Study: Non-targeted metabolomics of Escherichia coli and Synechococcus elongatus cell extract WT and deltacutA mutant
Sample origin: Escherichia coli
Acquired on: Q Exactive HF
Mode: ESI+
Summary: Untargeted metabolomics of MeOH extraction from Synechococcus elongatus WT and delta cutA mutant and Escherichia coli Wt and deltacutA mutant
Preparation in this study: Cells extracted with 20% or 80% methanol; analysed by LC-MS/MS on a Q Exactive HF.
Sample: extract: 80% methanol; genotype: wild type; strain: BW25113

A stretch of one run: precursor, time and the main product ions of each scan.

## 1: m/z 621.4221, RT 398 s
74.0970, 100 | 146.9391, 5 | 183.1618, 65 | 185.1592, 13 | 221.1928, 6 | 247.0860, 6

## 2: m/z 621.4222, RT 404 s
65.0473, 5 | 74.0970, 100 | 147.1856, 8 | 170.8982, 5 | 171.9119, 6 | 183.1621, 51 |
183.8520, 5 | 185.1597, 11 | 216.7731, 28 | 216.7992, 10 | 303.3318, 10

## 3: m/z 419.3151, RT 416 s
57.0705, 51 | 71.0861, 100 | 85.1018, 43 | 149.0103, 11 | 149.0230, 81 | 159.0087, 7 |
248.8974, 6 | 414.9907, 8

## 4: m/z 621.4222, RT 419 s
74.0970, 100 | 79.9925, 5 | 147.1853, 11 | 183.1618, 48 | 185.1594, 12 | 303.3281, 7

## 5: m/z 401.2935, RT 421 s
74.0970, 100 | 147.1854, 5 | 183.1627, 14 | 218.2155, 13

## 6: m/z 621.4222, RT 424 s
74.0969, 100 | 123.9669, 5 | 183.1617, 48 | 185.1593, 14 | 216.7833, 43 | 303.3414, 11 |
402.4361, 5 | 531.3381, 5

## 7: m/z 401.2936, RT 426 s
74.0969, 100 | 183.1624, 10 | 218.2219, 13

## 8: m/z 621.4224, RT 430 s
74.0969, 100 | 147.1858, 5 | 183.1622, 48 | 185.1597, 12 | 216.7756, 29 | 243.2716, 5 |
303.3262, 10 | 415.1103, 5 | 485.0460, 5

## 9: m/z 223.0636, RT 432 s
56.9653, 18 | 91.0576, 30 | 131.0017, 42 | 149.0119, 100 | 167.0224, 23 | 198.1411, 13 |
207.0332, 31 | 209.0115, 25 | 223.0635, 49

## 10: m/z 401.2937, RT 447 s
74.0969, 100 | 147.1854, 5 | 183.1622, 13 | 218.2157, 11

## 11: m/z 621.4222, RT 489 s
52.9640, 5 | 74.0970, 100 | 147.1860, 8 | 183.1619, 45 | 185.1584, 11 | 216.7804, 39 |
242.1086, 5 | 303.3105, 7 | 303.3457, 11

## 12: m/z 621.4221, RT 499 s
74.0970, 100 | 147.1857, 9 | 183.1620, 44 | 185.1595, 10 | 216.7627, 12 | 216.7890, 31 |
252.9120, 5 | 303.3078, 6 | 303.3399, 9

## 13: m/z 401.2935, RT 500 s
74.0969, 100 | 183.1615, 12 | 218.2166, 11

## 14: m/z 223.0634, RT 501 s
56.9654, 24 | 73.0473, 34 | 91.0581, 22 | 131.0016, 57 | 149.0121, 100 | 167.0225, 24 |
209.0121, 33 | 223.0636, 48

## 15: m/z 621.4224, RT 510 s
74.0970, 100 | 147.1855, 8 | 183.1622, 52 | 185.1592, 9 | 216.7657, 12 | 216.7916, 29 |
220.0383, 6 | 303.3080, 7 | 303.3405, 12 | 316.9424, 7 | 488.3290, 5 | 578.2255, 6

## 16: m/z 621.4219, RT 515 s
74.0970, 100 | 147.1860, 8 | 183.1624, 42 | 185.1589, 8 | 216.7793, 38 | 303.3305, 11 |
585.3665, 5

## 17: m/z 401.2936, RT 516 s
74.0970, 100 | 147.1852, 4 | 183.1621, 14 | 303.3259, 11

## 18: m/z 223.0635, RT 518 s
56.9654, 28 | 73.0474, 27 | 91.0575, 27 | 131.0014, 34 | 149.0125, 100 | 167.0222, 27 |
223.0642, 36

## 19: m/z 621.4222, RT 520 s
74.0969, 100 | 147.1853, 13 | 183.1623, 62 | 185.1592, 14 | 209.2636, 6 | 303.3381, 19

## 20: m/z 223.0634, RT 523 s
56.9652, 18 | 73.0473, 27 | 91.0577, 24 | 131.0014, 49 | 139.0432, 17 | 149.0121, 100 |
167.0225, 29 | 171.0152, 18 | 197.0666, 20 | 207.0325, 20 | 209.0110, 31 | 223.0637, 30

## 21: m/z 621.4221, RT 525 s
63.8937, 6 | 74.0969, 100 | 147.1857, 12 | 183.1623, 54 | 185.1597, 15 | 196.8075, 5 |
216.7888, 28 | 222.2387, 5 | 279.7455, 5 | 303.3278, 11 | 396.2322, 5 | 458.7238, 5 |
538.1075, 5

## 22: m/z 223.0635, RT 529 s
56.9654, 26 | 73.0470, 27 | 91.0574, 40 | 100.9905, 15 | 131.0012, 46 | 149.0121, 100 |
167.0224, 20 | 189.8426, 12 | 197.0645, 17 | 198.8468, 15 | 207.0319, 30 | 209.0116, 28 |
223.0635, 47

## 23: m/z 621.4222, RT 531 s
74.0970, 100 | 89.8903, 5 | 147.1853, 10 | 183.1622, 47 | 185.1600, 11 | 216.7770, 43 |
302.7957, 6 | 303.3369, 8 | 311.9004, 6 | 461.7956, 5 | 618.2355, 5

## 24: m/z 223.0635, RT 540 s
56.9654, 20 | 73.0475, 26 | 87.0765, 17 | 91.0576, 33 | 131.0015, 43 | 145.1690, 16 |
149.0122, 100 | 165.1844, 16 | 167.0230, 27 | 207.0314, 20 | 209.0114, 27 | 223.0629, 41

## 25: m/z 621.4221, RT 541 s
74.0969, 100 | 147.1858, 11 | 183.1619, 42 | 185.1583, 13 | 216.7850, 32 | 303.3358, 8 |
347.6814, 4

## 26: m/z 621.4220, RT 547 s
58.8991, 5 | 70.9302, 6 | 74.0970, 100 | 147.1856, 7 | 183.1620, 60 | 185.1586, 9 |
192.7744, 7 | 216.7625, 13 | 216.7871, 47 | 303.3340, 14 | 352.8972, 6 | 465.8809, 6 |
522.6386, 7

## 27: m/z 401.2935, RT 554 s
74.0969, 100 | 183.1620, 10 | 218.0469, 14

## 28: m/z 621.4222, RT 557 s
53.0784, 5 | 74.0970, 100 | 105.8672, 5 | 147.1855, 10 | 177.9797, 6 | 183.1619, 64 |
185.1597, 10 | 216.7703, 22 | 216.7969, 23 | 300.9635, 6 | 303.3289, 12 | 319.9683, 6 |
322.8669, 6 | 371.1726, 6

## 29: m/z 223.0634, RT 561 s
56.9655, 23 | 73.0474, 32 | 91.0577, 41 | 131.0015, 35 | 149.0121, 100 | 167.0224, 39 |
172.0295, 15 | 207.0333, 24 | 209.0118, 29 | 223.0642, 35

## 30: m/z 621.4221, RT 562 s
74.0970, 100 | 83.8795, 5 | 147.1855, 13 | 183.1621, 54 | 185.1587, 11 | 287.7597, 5 |
303.3386, 5 | 346.7316, 5 | 430.4727, 5 | 546.7106, 5

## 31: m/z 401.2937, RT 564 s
74.0970, 100 | 183.1616, 12 | 218.0439, 13

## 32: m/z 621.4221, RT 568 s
74.0969, 100 | 88.9923, 5 | 94.9750, 5 | 147.1856, 13 | 183.1626, 54 | 185.1596, 16 |
207.0295, 5 | 216.7841, 43 | 303.3274, 12 | 433.9043, 6 | 487.6671, 6 | 549.5295, 5

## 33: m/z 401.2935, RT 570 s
74.0970, 100 | 183.1624, 10 | 218.2159, 11

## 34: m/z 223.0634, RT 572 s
56.9655, 24 | 73.0472, 24 | 91.0579, 26 | 131.0016, 33 | 149.0121, 100 | 167.0220, 20 |
171.0138, 37 | 205.8395, 13 | 207.0334, 23 | 209.0118, 26 | 223.0641, 28

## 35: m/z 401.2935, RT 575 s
74.0969, 100 | 183.1626, 11 | 218.0440, 10

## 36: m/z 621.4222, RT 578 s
74.0970, 100 | 147.1852, 9 | 167.0280, 5 | 183.1625, 49 | 185.1593, 13 | 216.7708, 19 |
216.7973, 19 | 265.1201, 5 | 303.3404, 8 | 588.0976, 5

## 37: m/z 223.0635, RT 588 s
73.0472, 30 | 91.0578, 27 | 106.9646, 17 | 131.0014, 34 | 149.0120, 100 | 167.0225, 21 |
171.0139, 40 | 197.0662, 22 | 218.2353, 17 | 223.0640, 36

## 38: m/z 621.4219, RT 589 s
61.0693, 4 | 66.9861, 4 | 74.0970, 100 | 147.1860, 7 | 183.1623, 49 | 185.1595, 14 |
216.7776, 27 | 216.8032, 9 | 264.2120, 5 | 303.3356, 9

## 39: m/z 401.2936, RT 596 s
74.0970, 100 | 183.1622, 12 | 218.2233, 12

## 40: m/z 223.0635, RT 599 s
56.9654, 24 | 73.0473, 26 | 77.8737, 16 | 91.0579, 23 | 94.8944, 14 | 105.0340, 30 |
131.0014, 40 | 149.0120, 100 | 167.0232, 29 | 171.0142, 37 | 197.0667, 30 | 207.0327, 19 |
209.0114, 22 | 223.0645, 35

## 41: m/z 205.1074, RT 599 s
137.0080, 7 | 153.0033, 21 | 155.0190, 26 | 171.0139, 100 | 197.0661, 21

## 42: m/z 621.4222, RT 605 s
74.0970, 100 | 147.1852, 7 | 183.1624, 49 | 185.1590, 14 | 277.1431, 5

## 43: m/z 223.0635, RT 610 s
70.9409, 16 | 73.0476, 26 | 91.0577, 24 | 131.0016, 34 | 149.0123, 100 | 167.0228, 39 |
218.9405, 17 | 223.0629, 44

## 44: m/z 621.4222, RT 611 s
74.0969, 100 | 147.1852, 11 | 183.1621, 50 | 185.1593, 12 | 212.9275, 6 | 303.2983, 7 |
303.3355, 13 | 412.3590, 6 | 551.8810, 7

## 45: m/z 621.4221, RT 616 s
74.0969, 100 | 106.9474, 5 | 141.0867, 4 | 147.1850, 10 | 151.1433, 6 | 183.1620, 57 |
185.1596, 7 | 303.3456, 10 | 517.3787, 5

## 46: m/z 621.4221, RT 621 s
74.0969, 100 | 147.1862, 7 | 183.1619, 47 | 185.1593, 15 | 210.1187, 6 | 216.7864, 41 |
303.3104, 8

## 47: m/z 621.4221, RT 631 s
74.0970, 100 | 147.1846, 10 | 157.0950, 7 | 183.1622, 58 | 185.1586, 21 | 288.9736, 6 |
303.3285, 9

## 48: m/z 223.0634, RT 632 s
51.0768, 17 | 73.0475, 47 | 91.0576, 28 | 113.0625, 18 | 149.0119, 100 | 167.0225, 24 |
209.0117, 24 | 215.1441, 20 | 223.0632, 29

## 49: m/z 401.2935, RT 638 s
74.0969, 100 | 183.1615, 13 | 218.2239, 14

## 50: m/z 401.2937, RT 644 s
74.0969, 100 | 147.1854, 4 | 183.1621, 11 | 218.2231, 16

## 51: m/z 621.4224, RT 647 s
74.0970, 100 | 183.1617, 54 | 185.1592, 14 | 215.1025, 6 | 216.7699, 19 | 216.7969, 27 |
303.3088, 7 | 303.3436, 12 | 482.6878, 7 | 482.8832, 6

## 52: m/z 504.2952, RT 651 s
57.0706, 6 | 74.0970, 100 | 87.9912, 7 | 133.0646, 9 | 150.8705, 7

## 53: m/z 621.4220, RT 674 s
74.0970, 100 | 147.1854, 6 | 165.9124, 5 | 183.1624, 46 | 185.1591, 10 | 195.9827, 4 |
216.7728, 14 | 216.7990, 21 | 303.3173, 7 | 468.1049, 5

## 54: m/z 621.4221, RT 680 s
74.0970, 100 | 147.1853, 8 | 183.1623, 51 | 185.1593, 13 | 495.2093, 7 | 509.1231, 6

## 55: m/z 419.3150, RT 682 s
57.0705, 52 | 63.0960, 6 | 64.9006, 6 | 71.0861, 100 | 85.1017, 54 | 108.8820, 6 |
149.0231, 93 | 217.2600, 32 | 303.3214, 14

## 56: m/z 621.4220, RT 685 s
74.0970, 100 | 147.1855, 10 | 183.1625, 49 | 185.1599, 13 | 334.3872, 6

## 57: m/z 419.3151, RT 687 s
57.0706, 42 | 71.0861, 93 | 78.9206, 5 | 85.1016, 49 | 102.9685, 5 | 108.1379, 5 |
130.0621, 6 | 149.0233, 100 | 155.0101, 7 | 159.1486, 5 | 217.2589, 26 | 251.0436, 7 |
303.3333, 12 | 403.3614, 6

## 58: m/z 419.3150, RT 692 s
57.0705, 52 | 71.0861, 100 | 85.1017, 67 | 114.0451, 7 | 149.0233, 96 | 181.2210, 6 |
217.2676, 41 | 303.3248, 14 | 319.1371, 6 | 350.0894, 6 | 364.1862, 6

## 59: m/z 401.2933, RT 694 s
74.0970, 100 | 183.1618, 14 | 220.8056, 11

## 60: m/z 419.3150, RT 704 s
57.0382, 6 | 57.0705, 49 | 60.0543, 6 | 71.0861, 100 | 74.0971, 6 | 82.9356, 5 |
85.1016, 53 | 149.0232, 94 | 218.0404, 25 | 303.3225, 12 | 354.9373, 7

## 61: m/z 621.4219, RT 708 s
70.8840, 5 | 74.0969, 100 | 121.8414, 5 | 147.1851, 6 | 183.1620, 56 | 303.3177, 14 |
303.3524, 7

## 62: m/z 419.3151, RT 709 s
57.0705, 59 | 71.0861, 87 | 85.1017, 49 | 85.9945, 5 | 114.0213, 6 | 149.0232, 100 |
176.0061, 6 | 205.1742, 5 | 221.1902, 16 | 232.1585, 5 | 232.2958, 5 | 298.7960, 5 |
334.9400, 6 | 399.4185, 5

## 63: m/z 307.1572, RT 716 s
197.0118, 27 | 198.9908, 20 | 213.0063, 35 | 214.9858, 46 | 225.0434, 21 | 229.0011, 100 |
230.9804, 9 | 232.9970, 15 | 239.0582, 13 | 241.0372, 16 | 247.0114, 15 | 255.0535, 13 |
257.0327, 17 | 307.1572, 14

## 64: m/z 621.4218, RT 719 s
74.0969, 100 | 147.1849, 8 | 183.1620, 48 | 185.1591, 17 | 303.3182, 16 | 303.3542, 6 |
447.1786, 6

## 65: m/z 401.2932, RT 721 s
74.0969, 100 | 147.1860, 4 | 183.1611, 12 | 216.8895, 6 | 216.9154, 11 | 303.3334, 6

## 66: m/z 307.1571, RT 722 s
197.0116, 29 | 198.9909, 17 | 210.9909, 9 | 213.0062, 35 | 214.9854, 54 | 225.0436, 16 |
229.0014, 100 | 232.9967, 16 | 239.0583, 18 | 241.0381, 17 | 247.0124, 21 | 255.0537, 12 |
257.0329, 27 | 307.1556, 12

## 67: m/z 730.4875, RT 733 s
74.0969, 100 | 109.9894, 6 | 141.0668, 4 | 141.8252, 5 | 147.1850, 14 | 183.0229, 4 |
183.1622, 84 | 185.1584, 14 | 292.2264, 5 | 316.9057, 4 | 323.0121, 5 | 391.2339, 5

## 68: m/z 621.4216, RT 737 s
50.0383, 5 | 74.0969, 100 | 147.1852, 8 | 164.8043, 4 | 169.9744, 4 | 183.1621, 55 |
185.1586, 11

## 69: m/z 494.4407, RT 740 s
57.0706, 11 | 58.9738, 5 | 74.0969, 100 | 167.1138, 5 | 217.7523, 11 | 217.7777, 15 |
303.3330, 9 | 403.3832, 5

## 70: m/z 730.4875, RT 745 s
74.0970, 98 | 147.1858, 10 | 183.1623, 100 | 185.1595, 19 | 218.0791, 6 | 303.3412, 15 |
364.1416, 5 | 639.6391, 6 | 694.2563, 5

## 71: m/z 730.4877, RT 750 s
74.0969, 100 | 116.8550, 5 | 147.1854, 11 | 183.1624, 74 | 185.1594, 16 | 220.0196, 16 |
303.3430, 5 | 438.3755, 5 | 473.9299, 5 | 671.2649, 6

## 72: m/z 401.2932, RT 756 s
74.0969, 100 | 183.1626, 11 | 282.1025, 4 | 303.3193, 5

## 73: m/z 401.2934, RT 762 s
74.0970, 100 | 183.1621, 13

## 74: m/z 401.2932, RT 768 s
74.0969, 100 | 183.1617, 13

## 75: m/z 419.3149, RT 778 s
57.0705, 45 | 71.0861, 86 | 85.1016, 39 | 149.0233, 100 | 223.1385, 5

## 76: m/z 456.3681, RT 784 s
62.0512, 6 | 70.9076, 6 | 70.9788, 5 | 153.0034, 17 | 155.0186, 23 | 171.0139, 100 |
197.0653, 34 | 304.7603, 6 | 407.1684, 7

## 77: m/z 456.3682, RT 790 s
102.0434, 6 | 137.0092, 7 | 153.0036, 25 | 155.0188, 32 | 171.0137, 100 | 197.0661, 35

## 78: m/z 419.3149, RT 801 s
57.0705, 51 | 71.0861, 100 | 85.1017, 50 | 126.0373, 4 | 149.0233, 96 | 240.7317, 4 |
303.3342, 13 | 409.1979, 5

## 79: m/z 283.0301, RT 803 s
179.0474, 4 | 266.9988, 9 | 268.9776, 100

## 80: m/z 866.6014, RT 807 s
61.8967, 4 | 74.0969, 100 | 75.0147, 5 | 217.2533, 18 | 225.0507, 5 | 230.2107, 5 |
285.3044, 5 | 303.3115, 8 | 728.1296, 5

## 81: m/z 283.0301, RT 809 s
69.0702, 6 | 109.1006, 5 | 266.9977, 12 | 268.9778, 100

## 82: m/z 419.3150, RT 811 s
57.0705, 48 | 71.0861, 89 | 85.1017, 53 | 149.0234, 100 | 272.8025, 5 | 303.3297, 12

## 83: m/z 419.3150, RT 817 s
57.0705, 44 | 71.0861, 86 | 85.1016, 47 | 149.0232, 100 | 274.1536, 4 | 303.3087, 6 |
303.3460, 8

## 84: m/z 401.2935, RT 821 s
51.8999, 6 | 74.0969, 100 | 183.1626, 10 | 319.8955, 5

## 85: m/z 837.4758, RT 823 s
68.0266, 6 | 158.8903, 6 | 217.1771, 26 | 270.9857, 24 | 286.9794, 8 | 288.9987, 7 |
303.3265, 13 | 329.0271, 29 | 581.2372, 31 | 583.2516, 50 | 837.4769, 100

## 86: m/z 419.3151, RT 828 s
57.0705, 41 | 71.0861, 95 | 85.1018, 47 | 149.0233, 100 | 188.0372, 5

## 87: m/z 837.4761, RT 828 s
218.1267, 18 | 218.1522, 12 | 225.8546, 6 | 270.9845, 15 | 288.9980, 7 | 329.0280, 19 |
581.2343, 26 | 583.2515, 46 | 837.4755, 100

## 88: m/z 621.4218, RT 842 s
74.0969, 100 | 82.9931, 6 | 85.9437, 6 | 183.1622, 49 | 185.1592, 20 | 303.3394, 11

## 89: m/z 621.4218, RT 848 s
74.0970, 100 | 147.1851, 9 | 165.1664, 7 | 183.1625, 57 | 185.1591, 17 | 239.0851, 6 |
262.8405, 7 | 303.3367, 16 | 336.6512, 7

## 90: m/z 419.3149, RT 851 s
57.0705, 48 | 71.0861, 100 | 85.1016, 48 | 149.0232, 91

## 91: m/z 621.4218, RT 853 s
74.0969, 100 | 147.1861, 5 | 183.1621, 45 | 185.1589, 10 | 233.2894, 5 | 297.3166, 5 |
303.3310, 14 | 510.4529, 5
